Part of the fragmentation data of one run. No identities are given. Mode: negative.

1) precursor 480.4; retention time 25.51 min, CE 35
458.3	105;
457.5	80;
456.8	400;
436.9	154;
435.0	138;
433.8	999;
419.0	188;
411.3	130;
374.1	113;
312.4	390;
301.2	235;
224.1	130

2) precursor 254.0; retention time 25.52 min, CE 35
236.0	578;
226.1	42;
210.1	65;
208.1	999;
207.0	334;
165.0	41

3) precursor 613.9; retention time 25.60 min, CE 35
613.8	598;
594.5	999;
590.7	119;
586.0	346;
584.7	969;
570.1	231;
567.4	408;
495.9	263;
482.4	139;
455.3	493

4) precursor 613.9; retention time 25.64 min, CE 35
614.1	910;
595.1	749;
590.6	861;
569.7	999;
567.8	316;
552.1	300;
550.8	878

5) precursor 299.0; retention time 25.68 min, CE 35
283.1	161;
281.0	64;
253.1	999;
207.0	151

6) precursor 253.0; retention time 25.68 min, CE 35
234.9	45;
209.0	41;
207.1	999

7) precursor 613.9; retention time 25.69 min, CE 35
613.5	501;
607.3	999;
570.5	422;
545.8	360;
530.0	388

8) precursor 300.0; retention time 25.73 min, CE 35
284.1	333;
283.1	98;
282.1	416;
281.1	164;
254.6	85;
254.0	999;
253.3	315;
212.2	95;
208.2	134;
207.0	170

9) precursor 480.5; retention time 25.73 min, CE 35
471.4	123;
462.3	396;
457.0	460;
449.1	166;
446.0	143;
443.1	188;
436.7	999;
436.0	146;
433.8	204;
413.2	395;
403.7	146;
389.8	753;
334.1	180

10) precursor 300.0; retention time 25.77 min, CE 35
283.9	105;
283.0	121;
282.2	390;
281.4	345;
256.2	67;
255.1	46;
254.0	999;
253.0	309;
208.1	68;
207.0	136

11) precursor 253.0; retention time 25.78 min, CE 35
207.0	999

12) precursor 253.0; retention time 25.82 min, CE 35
207.0	999

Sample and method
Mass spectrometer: LTQ-FT (Thermo Fisher Scientific)
Run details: blank or medium control
Study: LC-MS analysis of parsley
